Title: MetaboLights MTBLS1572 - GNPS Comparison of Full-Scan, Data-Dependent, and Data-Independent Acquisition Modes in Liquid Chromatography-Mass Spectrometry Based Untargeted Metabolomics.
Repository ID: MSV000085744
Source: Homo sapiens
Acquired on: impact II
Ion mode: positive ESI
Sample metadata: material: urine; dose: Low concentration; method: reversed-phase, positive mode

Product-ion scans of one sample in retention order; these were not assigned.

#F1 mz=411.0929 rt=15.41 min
DOMINANT, > 60 %:
411.0952

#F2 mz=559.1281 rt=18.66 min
DOMINANT, > 60 %:
559.1318
TRACE, ≤ 5 %:
73.0464, 223.0633, 224.0644, 225.0622, 357.0711, 371.1013, 372.1024, 373.0985, 374.0998, 375.1015

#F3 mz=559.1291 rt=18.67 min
DOMINANT, > 60 %:
559.1325
TRACE, ≤ 5 %:
73.0467, 91.0570, 209.0303, 223.0620, 224.0657, 225.0619, 227.0376, 266.9969, 283.0480, 301.0598, 357.0665, 358.0701, 372.1017, 373.1006, 374.1021, 375.0994

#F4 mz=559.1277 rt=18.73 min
DOMINANT, > 60 %:
559.1329
TRACE, ≤ 5 %:
73.0469, 223.0639, 225.0607, 301.0602, 357.0679, 372.1034, 373.1013, 374.1002

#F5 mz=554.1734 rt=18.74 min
DOMINANT, > 60 %:
73.0468, 223.0640, 371.1018
MAJOR, 25–60 %:
299.0619, 355.0703, 372.1027
MINOR, 5–25 %:
91.0573, 207.0326, 224.0640, 225.0428, 225.0607, 266.9993, 281.0516, 285.0097, 297.0827, 356.0700, 357.0704, 373.1003

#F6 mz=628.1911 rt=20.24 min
DOMINANT, > 60 %:
371.1015
MAJOR, 25–60 %:
73.0467, 223.0638, 355.0701, 372.1024, 445.1211
MINOR, 5–25 %:
91.0575, 225.0432, 266.9994, 281.0509, 285.0099, 297.0827, 299.0621, 356.0698, 357.0683, 359.0278, 373.0998, 446.1233

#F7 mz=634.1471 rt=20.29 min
DOMINANT, > 60 %:
634.1506
TRACE, ≤ 5 %:
73.0463, 75.0432, 91.0570, 223.0630, 224.0644, 225.0612, 226.0636, 301.0577, 357.0682, 358.0669, 359.0667, 372.0995, 373.0988, 374.0978, 375.0994, 448.1166, 449.1150

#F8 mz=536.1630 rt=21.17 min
DOMINANT, > 60 %:
73.0465, 281.0511, 299.0614, 503.1079
MAJOR, 25–60 %:
147.0655, 149.0450, 167.0556, 300.0628, 504.1085, 505.1059, 519.1385, 536.1669
MINOR, 5–25 %:
91.0572, 282.0516, 301.0609, 344.9761, 415.0363, 520.1387

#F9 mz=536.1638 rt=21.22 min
DOMINANT, > 60 %:
73.0465, 149.0451, 281.0508, 299.0616, 503.1089
MAJOR, 25–60 %:
147.0660, 415.0361, 504.1077, 505.1057, 519.1387, 536.1661
MINOR, 5–25 %:
91.0575, 167.0557, 282.0508, 300.0616, 326.9666, 344.9755, 520.1408

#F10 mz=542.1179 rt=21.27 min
DOMINANT, > 60 %:
542.1211
MAJOR, 25–60 %:
301.0574, 507.1046, 523.1369
MINOR, 5–25 %:
73.0466, 91.0573, 149.0451, 282.0496, 283.0511, 300.0628, 302.0608, 303.0563, 419.0335, 506.1079, 508.1044, 522.1357, 540.1642

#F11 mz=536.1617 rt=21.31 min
DOMINANT, > 60 %:
73.0466, 149.0452, 281.0510, 299.0612, 503.1082
MAJOR, 25–60 %:
147.0658, 167.0558, 504.1094, 505.1061, 519.1390, 536.1646
MINOR, 5–25 %:
91.0575, 282.0504, 300.0625, 326.9661, 344.9753, 415.0378, 520.1406

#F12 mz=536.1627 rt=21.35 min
DOMINANT, > 60 %:
73.0465, 147.0656, 149.0449, 281.0506, 299.0612, 503.1078
MAJOR, 25–60 %:
167.0556, 504.1088, 505.1069, 519.1389, 536.1664
MINOR, 5–25 %:
91.0576, 282.0514, 300.0620, 344.9751, 415.0370, 520.1401, 521.1354

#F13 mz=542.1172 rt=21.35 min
DOMINANT, > 60 %:
542.1204
MAJOR, 25–60 %:
73.0467, 301.0585, 507.1034
MINOR, 5–25 %:
75.0436, 149.0453, 151.0423, 282.0517, 283.0487, 284.0497, 299.0624, 300.0625, 302.0596, 303.0574, 506.1073, 522.1385, 523.1350, 540.1595

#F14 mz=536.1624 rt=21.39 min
DOMINANT, > 60 %:
73.0466, 147.0659, 149.0452, 281.0511, 299.0615, 503.1083
MAJOR, 25–60 %:
167.0554, 504.1085, 505.1071, 519.1394, 536.1659
MINOR, 5–25 %:
91.0573, 282.0514, 283.0491, 300.0617, 344.9767, 415.0376, 520.1401

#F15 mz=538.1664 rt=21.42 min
DOMINANT, > 60 %:
73.0466, 147.0660, 149.0452, 281.0512, 299.0619, 503.1087
MAJOR, 25–60 %:
167.0558, 282.0514, 300.0631, 504.1092, 505.1081, 519.1395, 536.1668
MINOR, 5–25 %:
91.0575, 344.9779, 415.0375, 520.1412, 521.1380

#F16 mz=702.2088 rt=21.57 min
DOMINANT, > 60 %:
223.0636, 355.0702, 371.1015, 445.1210
MAJOR, 25–60 %:
73.0466, 281.0510, 299.0618, 356.0708, 359.0284, 372.1026, 429.0899
MINOR, 5–25 %:
149.0453, 285.0095, 297.0823, 341.0182, 373.0994, 446.1217, 447.1205

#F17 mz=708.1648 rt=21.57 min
DOMINANT, > 60 %:
708.1699
TRACE, ≤ 5 %:
73.0467, 149.0448, 223.0635, 224.0659, 225.0615, 355.0681, 356.0706, 357.0671, 358.0693, 359.0665, 371.1017, 372.0989, 373.0999, 374.1010, 447.1196, 448.1191, 449.1161

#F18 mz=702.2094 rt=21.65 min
DOMINANT, > 60 %:
355.0698, 371.1012
MAJOR, 25–60 %:
73.0467, 223.0638, 281.0502, 299.0616, 359.0282, 372.1012, 429.0885, 445.1203
MINOR, 5–25 %:
149.0446, 297.0826, 341.0172, 356.0696, 357.0677, 373.0995, 446.1217, 447.1186

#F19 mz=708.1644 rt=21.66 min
DOMINANT, > 60 %:
708.1680
TRACE, ≤ 5 %:
73.0463, 223.0623, 357.0671, 358.0672, 372.1036, 373.1003, 374.0978, 432.0861, 447.1184, 448.1203

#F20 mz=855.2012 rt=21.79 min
DOMINANT, > 60 %:
855.2032
MINOR, 5–25 %:
355.0703, 356.0702, 357.0691, 371.1035, 373.0995, 447.1198, 852.2523, 853.2425
TRACE, ≤ 5 %:
73.0467, 223.0637, 358.0697, 372.1003, 429.0871, 441.3001

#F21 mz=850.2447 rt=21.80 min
DOMINANT, > 60 %:
355.0707, 371.1007
MAJOR, 25–60 %:
356.0724, 357.0689, 429.0894, 445.1225
MINOR, 5–25 %:
223.0638, 281.0508, 297.0824, 299.0613, 341.0184, 359.0283, 372.1023, 373.1004, 430.0899, 446.1224, 447.1178, 850.2499

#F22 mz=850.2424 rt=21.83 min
DOMINANT, > 60 %:
355.0694, 371.1014
MAJOR, 25–60 %:
356.0705, 429.0890, 445.1200
MINOR, 5–25 %:
73.0465, 223.0636, 281.0506, 297.0817, 299.0614, 341.0182, 357.0678, 359.0274, 372.1034, 373.1007, 430.0910, 446.1215, 850.2517

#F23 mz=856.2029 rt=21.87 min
DOMINANT, > 60 %:
856.2059
MINOR, 5–25 %:
357.0689
TRACE, ≤ 5 %:
223.0637, 225.0590, 355.0695, 356.0714, 358.0698, 359.0663, 360.0313, 371.1010, 372.1014, 373.0988, 374.0979, 441.2973, 447.1227, 448.1161, 853.2486, 854.2499

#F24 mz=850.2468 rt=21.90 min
DOMINANT, > 60 %:
355.0694, 371.1011
MAJOR, 25–60 %:
223.0632, 356.0701, 429.0874, 445.1201, 850.2477
MINOR, 5–25 %:
73.0464, 281.0503, 297.0829, 299.0616, 341.0166, 357.0676, 359.0280, 372.1018, 373.1001, 430.0890, 446.1211

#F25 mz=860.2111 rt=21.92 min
DOMINANT, > 60 %:
857.2048, 858.2029
MINOR, 5–25 %:
860.2020
TRACE, ≤ 5 %:
441.2989

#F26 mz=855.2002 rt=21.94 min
DOMINANT, > 60 %:
855.2056
MINOR, 5–25 %:
355.0703, 356.0714, 357.0680, 371.1019, 373.0998, 852.2466, 853.2485
TRACE, ≤ 5 %:
73.0469, 223.0637, 281.0506, 358.0682, 372.1031, 429.0893, 431.0860, 445.1236, 446.1223, 447.1193

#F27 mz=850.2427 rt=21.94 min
DOMINANT, > 60 %:
355.0701, 371.1013
MAJOR, 25–60 %:
223.0635, 356.0707, 372.1027, 429.0892, 445.1208, 850.2511
MINOR, 5–25 %:
73.0467, 281.0507, 299.0620, 341.0188, 357.0682, 359.0283, 373.1001, 430.0903, 446.1210, 815.2155

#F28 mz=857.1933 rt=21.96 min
DOMINANT, > 60 %:
855.2034, 857.2027
TRACE, ≤ 5 %:
355.0708, 357.0688, 358.0657, 373.0976, 854.2474

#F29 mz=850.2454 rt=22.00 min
DOMINANT, > 60 %:
355.0694
MAJOR, 25–60 %:
356.0705, 371.1012, 445.1206, 850.2520
MINOR, 5–25 %:
73.0465, 223.0634, 281.0511, 297.0817, 299.0617, 341.0178, 357.0680, 359.0282, 372.1018, 373.0970, 429.0894, 430.0904, 446.1208

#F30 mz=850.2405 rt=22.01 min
DOMINANT, > 60 %:
355.0693, 371.1011
MAJOR, 25–60 %:
356.0702, 429.0895, 445.1203, 850.2526
MINOR, 5–25 %:
73.0467, 223.0631, 281.0515, 297.0822, 299.0621, 341.0177, 357.0678, 359.0291, 372.1023, 373.0980, 430.0895, 446.1223

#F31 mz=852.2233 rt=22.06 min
DOMINANT, > 60 %:
355.0699, 371.1007
MAJOR, 25–60 %:
223.0633, 356.0706, 445.1202
MINOR, 5–25 %:
73.0467, 281.0512, 297.0807, 299.0607, 341.0166, 357.0696, 359.0284, 372.1011, 373.0988, 429.0893, 430.0901, 446.1213, 850.2498

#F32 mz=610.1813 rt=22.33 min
DOMINANT, > 60 %:
73.0467, 355.0702, 610.1854
MAJOR, 25–60 %:
91.0574, 221.0846, 223.0645, 281.0504, 285.0099, 299.0620, 356.0708
MINOR, 5–25 %:
147.0663, 149.0458, 225.0420, 239.0967, 266.9986, 297.0829, 357.0672, 373.0814

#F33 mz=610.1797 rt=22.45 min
DOMINANT, > 60 %:
73.0468, 355.0700, 610.1850
MAJOR, 25–60 %:
356.0707
MINOR, 5–25 %:
91.0574, 147.0659, 149.0451, 167.0563, 221.0836, 239.0946, 266.9990, 281.0509, 285.0095, 299.0620, 300.0609, 357.0679, 400.9842, 577.1246

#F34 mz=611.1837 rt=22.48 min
DOMINANT, > 60 %:
73.0467, 355.0706, 611.1852
MAJOR, 25–60 %:
91.0576, 147.0659, 149.0450, 221.0845, 299.0613, 356.0702
MINOR, 5–25 %:
167.0559, 239.0951, 266.9981, 281.0508, 285.0088, 357.0682, 400.9856, 418.9971, 577.1282

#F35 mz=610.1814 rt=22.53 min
DOMINANT, > 60 %:
73.0466, 355.0703, 610.1849
MINOR, 5–25 %:
91.0573, 147.0650, 149.0449, 167.0562, 221.0845, 239.0951, 266.9987, 281.0504, 285.0099, 299.0606, 356.0709, 357.0691, 400.9842, 418.9968, 577.1273

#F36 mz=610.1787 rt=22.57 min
DOMINANT, > 60 %:
73.0466, 355.0693, 610.1833
MAJOR, 25–60 %:
356.0710
MINOR, 5–25 %:
91.0573, 147.0656, 149.0451, 167.0559, 221.0835, 239.0954, 266.9992, 281.0512, 285.0092, 299.0607, 357.0683, 400.9843, 418.9938, 577.1295

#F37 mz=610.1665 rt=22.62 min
DOMINANT, > 60 %:
73.0466, 355.0701
MAJOR, 25–60 %:
149.0456, 356.0702
MINOR, 5–25 %:
91.0576, 147.0656, 167.0559, 221.0841, 239.0950, 266.9988, 281.0519, 285.0094, 299.0615, 357.0676, 373.0791, 400.9844, 418.9945, 577.1241

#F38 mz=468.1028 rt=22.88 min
DOMINANT, > 60 %:
468.1046
MINOR, 5–25 %:
329.1768

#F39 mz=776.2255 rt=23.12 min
DOMINANT, > 60 %:
355.0705, 371.1015
MAJOR, 25–60 %:
73.0470, 223.0639, 281.0502, 299.0626, 356.0694, 359.0282, 372.1021, 429.0897, 445.1216, 776.2314
MINOR, 5–25 %:
297.0826, 341.0193, 357.0690, 373.0990, 446.1206, 503.1113

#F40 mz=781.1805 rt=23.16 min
DOMINANT, > 60 %:
781.1866
MINOR, 5–25 %:
357.0684
TRACE, ≤ 5 %:
73.0465, 149.0451, 223.0637, 355.0700, 356.0710, 358.0681, 371.1010, 372.1027, 373.0996, 374.1015, 431.0902, 445.1207, 446.1223, 447.1202, 778.2302, 779.2286

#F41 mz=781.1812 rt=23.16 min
DOMINANT, > 60 %:
781.1870
MINOR, 5–25 %:
223.0629, 355.0702, 357.0681
TRACE, ≤ 5 %:
73.0468, 149.0445, 299.0611, 356.0700, 358.0684, 371.1030, 372.1020, 373.1001, 374.0998, 431.0877, 446.1234, 447.1195, 778.2338, 779.2287

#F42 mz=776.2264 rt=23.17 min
DOMINANT, > 60 %:
355.0705, 371.1019
MAJOR, 25–60 %:
73.0465, 223.0636, 356.0710, 359.0291, 445.1212
MINOR, 5–25 %:
281.0511, 297.0835, 299.0618, 341.0183, 357.0679, 372.1030, 373.1000, 429.0898, 446.1223, 503.1093, 776.2320

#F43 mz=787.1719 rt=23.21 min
DOMINANT, > 60 %:
784.1867, 785.1823
MINOR, 5–25 %:
787.1829

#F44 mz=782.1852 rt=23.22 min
DOMINANT, > 60 %:
782.1869
TRACE, ≤ 5 %:
73.0468, 149.0459, 223.0638, 224.0645, 225.0611, 355.0695, 356.0714, 357.0676, 358.0690, 371.1028, 372.1013, 373.0997, 374.1016, 447.1189, 448.1168, 779.2292, 780.2294

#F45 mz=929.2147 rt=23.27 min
DOMINANT, > 60 %:
929.2250
MINOR, 5–25 %:
223.0648, 355.0706, 356.0706, 357.0680, 371.1014, 372.1019, 373.1007, 429.0882, 430.0909, 431.0898, 926.2681, 927.2687
TRACE, ≤ 5 %:
358.0705, 374.1024, 445.1208, 446.1210, 447.1197

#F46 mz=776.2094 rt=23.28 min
DOMINANT, > 60 %:
355.0693, 371.1013
MAJOR, 25–60 %:
73.0466, 223.0634, 299.0618, 356.0705, 445.1201
MINOR, 5–25 %:
149.0449, 281.0504, 297.0834, 341.0171, 357.0682, 359.0287, 372.1012, 373.0993, 429.0881, 446.1208, 503.1077

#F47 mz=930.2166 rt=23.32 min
DOMINANT, > 60 %:
930.2252
MINOR, 5–25 %:
355.0706, 356.0706, 357.0679, 371.1030, 372.1032, 927.2748, 928.2670
TRACE, ≤ 5 %:
373.1011, 374.1001, 431.0885, 445.1221, 446.1174, 447.1198

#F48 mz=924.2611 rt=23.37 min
DOMINANT, > 60 %:
355.0697, 371.1019
MAJOR, 25–60 %:
356.0703, 429.0900, 445.1210, 924.2682
MINOR, 5–25 %:
223.0631, 281.0514, 297.0816, 299.0612, 341.0177, 357.0686, 359.0290, 372.1031, 373.0995, 430.0919, 431.0891, 446.1220

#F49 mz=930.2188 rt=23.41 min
DOMINANT, > 60 %:
930.2256
MINOR, 5–25 %:
355.0697, 356.0693, 357.0681, 371.1021, 373.0996, 927.2743, 928.2680
TRACE, ≤ 5 %:
358.0691, 372.0983, 429.0882, 430.0981, 431.0893, 447.1191, 448.1201

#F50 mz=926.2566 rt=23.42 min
DOMINANT, > 60 %:
355.0699, 371.1013
MAJOR, 25–60 %:
356.0705, 372.1023, 429.0902, 445.1205, 924.2671, 926.2674
MINOR, 5–25 %:
223.0651, 281.0512, 297.0826, 299.0618, 341.0191, 357.0687, 359.0287, 373.0992, 430.0903, 446.1241

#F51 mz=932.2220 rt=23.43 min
DOMINANT, > 60 %:
929.2228, 930.2239, 932.2278

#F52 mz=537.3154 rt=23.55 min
DOMINANT, > 60 %:
469.3295
MAJOR, 25–60 %:
470.3322
MINOR, 5–25 %:
329.1728, 471.3381
TRACE, ≤ 5 %:
189.0153

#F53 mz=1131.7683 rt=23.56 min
DOMINANT, > 60 %:
685.4349
MAJOR, 25–60 %:
469.3295, 686.4388
MINOR, 5–25 %:
470.3338, 663.4504, 664.4567, 665.4597, 687.4415, 1131.7710
TRACE, ≤ 5 %:
471.3393

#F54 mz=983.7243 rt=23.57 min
DOMINANT, > 60 %:
537.3970
MAJOR, 25–60 %:
469.3303, 538.3984
MINOR, 5–25 %:
470.3338, 539.3975
TRACE, ≤ 5 %:
537.3203

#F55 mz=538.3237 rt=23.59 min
DOMINANT, > 60 %:
469.3293
MAJOR, 25–60 %:
470.3319
MINOR, 5–25 %:
90.9770, 189.0148, 471.3367
TRACE, ≤ 5 %:
329.1749

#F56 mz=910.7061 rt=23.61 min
DOMINANT, > 60 %:
469.3299
MINOR, 5–25 %:
149.0235, 167.0341, 447.3483, 448.3523, 470.3333
TRACE, ≤ 5 %:
71.0859, 85.1013, 141.1640, 150.0272, 307.1913, 329.1724

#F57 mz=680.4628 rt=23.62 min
DOMINANT, > 60 %:
663.4545
MAJOR, 25–60 %:
495.2653, 551.3282, 607.3913, 664.4589
MINOR, 5–25 %:
439.2061, 496.2713, 552.3330, 608.3961, 665.4622

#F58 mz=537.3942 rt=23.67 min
DOMINANT, > 60 %:
537.3954
MAJOR, 25–60 %:
469.3296
MINOR, 5–25 %:
470.3350
TRACE, ≤ 5 %:
64.9774, 329.1742

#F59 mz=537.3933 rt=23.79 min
DOMINANT, > 60 %:
537.3957
MINOR, 5–25 %:
469.3298
TRACE, ≤ 5 %:
470.3335

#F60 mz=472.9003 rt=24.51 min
DOMINANT, > 60 %:
64.9771, 200.9523
MAJOR, 25–60 %:
90.9766
MINOR, 5–25 %:
158.9642, 226.9514, 336.9281
TRACE, ≤ 5 %:
404.9123

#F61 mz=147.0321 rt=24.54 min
DOMINANT, > 60 %:
124.0153
MAJOR, 25–60 %:
62.9287, 106.0047
MINOR, 5–25 %:
60.9862, 62.9820, 64.9270, 64.9774, 78.9969, 80.9925, 82.9884, 99.0033, 100.9991, 121.9665, 123.9646, 131.9616, 142.0255
TRACE, ≤ 5 %:
90.9883, 97.0074

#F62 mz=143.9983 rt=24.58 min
DOMINANT, > 60 %:
62.9287, 124.0152
MAJOR, 25–60 %:
60.9861, 64.9271, 80.9924, 99.0040, 100.9994, 106.0044, 121.9664
MINOR, 5–25 %:
62.9819, 64.9775, 78.9967, 82.9881, 90.9886, 92.9840, 97.0078, 123.9648, 142.0254

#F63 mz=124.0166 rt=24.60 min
DOMINANT, > 60 %:
56.9643, 84.9595, 88.0230
MAJOR, 25–60 %:
79.0179, 97.0288
MINOR, 5–25 %:
55.9339, 57.9343, 61.0068, 70.0122, 72.9365, 99.9482, 102.9698, 122.0959
TRACE, ≤ 5 %:
71.9516, 90.9475, 116.9729

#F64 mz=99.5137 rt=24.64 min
DOMINANT, > 60 %:
56.9644, 88.0232
MAJOR, 25–60 %:
79.0180, 97.0291
MINOR, 5–25 %:
57.9349, 59.9301, 61.0071, 70.0127, 97.0107
TRACE, ≤ 5 %:
55.9349, 61.9276, 65.9640, 72.9368, 74.9746, 77.0168, 86.0208, 90.9477, 98.0076

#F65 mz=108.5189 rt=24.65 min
DOMINANT, > 60 %:
57.9344, 87.0041, 88.0042, 97.0099
MAJOR, 25–60 %:
96.0096, 106.0151
MINOR, 5–25 %:
55.9340, 72.9369, 74.9974, 77.9986, 78.9987, 84.0021, 86.0061, 90.9478, 99.9483, 101.9490
TRACE, ≤ 5 %:
54.9370, 71.9402

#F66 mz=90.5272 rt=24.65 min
DOMINANT, > 60 %:
57.9344
MAJOR, 25–60 %:
55.9339, 59.9298
MINOR, 5–25 %:
61.9272, 72.9371, 74.9970, 80.0343, 87.0039, 88.0042
TRACE, ≤ 5 %:
54.9375, 56.9649, 60.9298, 71.0297, 71.9402, 74.9369, 81.9374, 84.0027, 84.9456

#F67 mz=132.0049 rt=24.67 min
DOMINANT, > 60 %:
88.0043, 97.0097
MAJOR, 25–60 %:
57.9345, 59.9299, 89.0022, 98.0076, 106.0152, 115.9645, 116.9721
MINOR, 5–25 %:
62.9287, 78.9983, 80.9929, 84.9596, 99.0044, 107.0129, 117.9603, 118.9677, 126.9674

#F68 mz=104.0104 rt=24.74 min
DOMINANT, > 60 %:
56.9644, 88.0229
MAJOR, 25–60 %:
79.0179, 97.0285
MINOR, 5–25 %:
60.9863, 64.0154, 70.0123, 77.0171, 80.9919, 86.0216, 99.0039, 100.9981

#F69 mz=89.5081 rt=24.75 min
DOMINANT, > 60 %:
55.9342, 72.9371
MAJOR, 25–60 %:
87.0040
MINOR, 5–25 %:
57.9345, 59.9296, 70.9415, 77.9985, 81.9370
TRACE, ≤ 5 %:
53.9392, 54.9369, 56.9355, 73.9369, 74.9975, 84.0026, 86.0059, 88.0050

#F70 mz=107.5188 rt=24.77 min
DOMINANT, > 60 %:
87.0040
MAJOR, 25–60 %:
55.9340, 72.9369, 96.0096, 99.9483
MINOR, 5–25 %:
77.9987, 86.0064, 90.9479
TRACE, ≤ 5 %:
53.9387, 68.9936, 70.9419, 74.9976, 81.9375, 82.9967, 95.0118, 97.9533, 100.9437, 105.0150

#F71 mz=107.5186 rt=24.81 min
DOMINANT, > 60 %:
87.0040
MAJOR, 25–60 %:
55.9341, 72.9369, 96.0095, 99.9482
MINOR, 5–25 %:
77.9985, 86.0063, 90.9478
TRACE, ≤ 5 %:
53.9389, 68.9931, 70.9414, 77.0008, 81.9374, 82.9965, 95.0121, 97.9528, 100.9444, 105.0153

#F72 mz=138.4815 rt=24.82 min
DOMINANT, > 60 %:
67.9349
MAJOR, 25–60 %:
55.9341, 56.9418, 72.9369
MINOR, 5–25 %:
51.9395, 54.9466, 68.9424, 83.9297, 84.9375, 85.9449, 90.9481, 99.9484, 102.9486, 108.9604, 118.9440, 119.9505, 120.0445, 126.9722

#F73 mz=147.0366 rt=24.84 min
DOMINANT, > 60 %:
124.0151
MAJOR, 25–60 %:
62.9818, 80.9925, 99.0036, 100.9991, 106.0046
MINOR, 5–25 %:
60.9861, 64.9776, 71.9289, 72.9367, 78.9970, 82.9882, 88.9921, 90.9878, 97.0079, 104.0088, 122.0192, 142.0260

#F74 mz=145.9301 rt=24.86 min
DOMINANT, > 60 %:
124.0153
MAJOR, 25–60 %:
60.9861, 62.9818, 80.9925, 99.0034, 100.9991, 106.0044, 122.0193
MINOR, 5–25 %:
55.9340, 62.9288, 64.9778, 78.9971, 82.9885, 88.9931, 90.9888, 97.0081, 104.0091, 142.0251
